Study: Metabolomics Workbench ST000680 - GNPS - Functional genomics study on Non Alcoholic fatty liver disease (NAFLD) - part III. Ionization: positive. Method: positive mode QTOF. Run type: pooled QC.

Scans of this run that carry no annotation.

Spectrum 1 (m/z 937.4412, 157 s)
strong (>30%): 937.4368 659.2849 301.1396
weak (<5%): 657.1918 654.3245 638.3084 637.2897

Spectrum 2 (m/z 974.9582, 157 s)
strong (>30%): 974.9532 659.2853 637.3039
medium (5-30%): 654.3268 639.3101 638.3057 581.2397
weak (<5%): 966.4424 660.2855 656.3439 655.3381 640.3074 582.2460 525.1780

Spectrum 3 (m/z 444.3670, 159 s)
strong (>30%): 409.3711 391.3565
medium (5-30%): 444.3613 427.3972 427.3650 403.2370 403.2081 377.3177 317.2726
weak (<5%): 409.3259 395.3130 373.3686 363.2922 321.2850 311.2701 281.2576 167.1428 123.1110

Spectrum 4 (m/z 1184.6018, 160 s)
strong (>30%): 1184.5974 531.2730
medium (5-30%): 637.3041 548.3006 397.1996
weak (<5%): 654.3293 411.1798 307.1178 263.1268 119.0863

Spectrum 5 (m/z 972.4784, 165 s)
strong (>30%): 637.3000
medium (5-30%): 660.2919 659.2875 654.3556 654.3266 581.2395 335.1262
weak (<5%): 692.2873 660.3322 655.3203 638.3099 638.2918 531.2781 336.3263 336.1904 336.1307

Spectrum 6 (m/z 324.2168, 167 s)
strong (>30%): 324.2140 279.1566 149.0235
medium (5-30%): 289.1653 205.0853 97.0642
weak (<5%): 307.2650 307.1768 282.9691 282.1790 279.0934 271.2335 263.9865 242.2460 240.1308 223.1039 135.1145 113.0589

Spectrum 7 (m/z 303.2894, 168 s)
strong (>30%): 286.2173 220.9910 220.9837 161.0962 59.0642
medium (5-30%): 155.0639 107.0741 107.0639

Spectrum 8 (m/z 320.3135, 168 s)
strong (>30%): 320.3145 303.2913 107.0708
medium (5-30%): 303.1749 285.2118 89.0610 57.0770
weak (<5%): 303.2184 227.2367 191.1665 125.0565 71.0871

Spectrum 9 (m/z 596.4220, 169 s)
strong (>30%): 596.4164 561.4932 403.3567
medium (5-30%): 579.5151 579.4893 578.4962 561.4614 543.4716 543.3633 538.3895 279.2317 137.0619
weak (<5%): 560.4850 445.3756 436.3563 377.3375 318.1196 317.1149

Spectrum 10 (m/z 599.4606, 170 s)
strong (>30%): 599.4561
weak (<5%): 581.4962 546.4793 119.0831 69.0439 59.0668 59.0636

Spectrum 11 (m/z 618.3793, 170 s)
strong (>30%): 618.3774
medium (5-30%): 531.2634 339.2470 88.1128
weak (<5%): 560.3480 558.3325 338.2502 338.2294 337.2378 219.1690 119.0828 88.0757

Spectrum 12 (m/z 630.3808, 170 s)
strong (>30%): 630.3768
medium (5-30%): 532.3610 531.2704 531.2396 119.0894 100.1124
weak (<5%): 531.3064 307.1036 297.0829

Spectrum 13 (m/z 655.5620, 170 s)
strong (>30%): 638.3063 582.2439
medium (5-30%): 655.5601 526.1818
weak (<5%): 637.3129 581.2400 525.1803 394.0900 393.0845 337.0240 59.0630

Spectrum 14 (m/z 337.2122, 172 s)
strong (>30%): 337.2128 59.0627
weak (<5%): 305.2451 295.1933 279.0903 214.9578

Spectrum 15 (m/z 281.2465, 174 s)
strong (>30%): 151.0291 150.0265 149.0237
medium (5-30%): 281.2456 207.0924 206.0909
weak (<5%): 263.2380 245.2263 205.0845 197.1442 167.0414 147.1168 123.0867 123.0344 122.0346 121.0351 121.0261 83.0898

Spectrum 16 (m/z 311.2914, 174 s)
strong (>30%): 294.2078 293.2859 293.2508 270.2816 261.2588 221.1162 195.1684 191.1741 151.1431 139.1087 129.0700 85.0431 81.0745
medium (5-30%): 294.1676 198.1353 110.0202 67.0559 57.0682

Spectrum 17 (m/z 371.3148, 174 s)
strong (>30%): 355.0691 266.9978
medium (5-30%): 354.3622 354.3289 281.0504 268.9775 267.0191 265.0150 250.9654 222.9405 129.0569 73.0467 59.0704 59.0619
weak (<5%): 353.2657 281.0644

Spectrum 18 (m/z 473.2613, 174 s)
strong (>30%): 473.2654
medium (5-30%): 59.0630
weak (<5%): 406.3313

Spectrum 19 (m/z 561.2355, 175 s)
strong (>30%): 561.2365
weak (<5%): 543.4490 475.3099 349.3096

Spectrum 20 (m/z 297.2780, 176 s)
strong (>30%): 280.1614 150.0257 149.0221
medium (5-30%): 279.2253 206.0889 205.0905
weak (<5%): 279.2732 261.2538 261.2184 255.1418 247.2453 177.1560 127.0918 122.0320 121.0303 65.0397 57.0725

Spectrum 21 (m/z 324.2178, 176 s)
strong (>30%): 279.1626 149.0242
medium (5-30%): 307.2545 205.0888 205.0795
weak (<5%): 113.0592

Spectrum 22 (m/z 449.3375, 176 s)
strong (>30%): 431.3496 59.0631

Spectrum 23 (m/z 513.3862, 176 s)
strong (>30%): 504.8622 460.3921 453.1909 221.1325 177.1109 133.0801 59.0648
medium (5-30%): 504.8932 496.3619 384.2443 133.0884 89.0637

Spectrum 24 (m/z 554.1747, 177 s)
strong (>30%): 554.1738 371.0999 355.0678
medium (5-30%): 537.1477 297.0776 281.0492 266.9993 223.0610 207.0308
weak (<5%): 519.1420 445.1202 429.0778 341.0212 315.0922 285.0048 73.0501

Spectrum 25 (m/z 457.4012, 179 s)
strong (>30%): 457.3966 440.3848 323.2258 59.0622
medium (5-30%): 422.3712 404.3449 180.9785
weak (<5%): 219.1695

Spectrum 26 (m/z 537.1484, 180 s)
strong (>30%): 371.1100 371.0920 355.0691 266.9987
medium (5-30%): 403.2034 355.0855 281.0533 268.9779 229.0276 223.0630
weak (<5%): 211.0141 135.0607 73.0538

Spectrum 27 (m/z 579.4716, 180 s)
strong (>30%): 301.1392
medium (5-30%): 561.4844 543.4830
weak (<5%): 577.6113 534.2931 525.4772 280.1788 59.0648

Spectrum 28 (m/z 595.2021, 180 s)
strong (>30%): 595.2034
medium (5-30%): 560.4952 560.4665 59.0627
weak (<5%): 578.4766 577.4729 577.4009 542.4680 279.2285 184.0804

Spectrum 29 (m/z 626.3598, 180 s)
strong (>30%): 626.3604
medium (5-30%): 609.4059 573.4854 433.3651 88.1144
weak (<5%): 609.5226 609.4965 609.3815 591.4740 566.3875 89.0598

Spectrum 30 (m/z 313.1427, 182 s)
strong (>30%): 313.1439 205.0862 149.0214 91.0552
medium (5-30%): 295.1903 263.2396 253.2540 245.2263 239.0645
weak (<5%): 295.2461 277.2057 231.2269 222.1176 135.1172 65.0388 59.0597
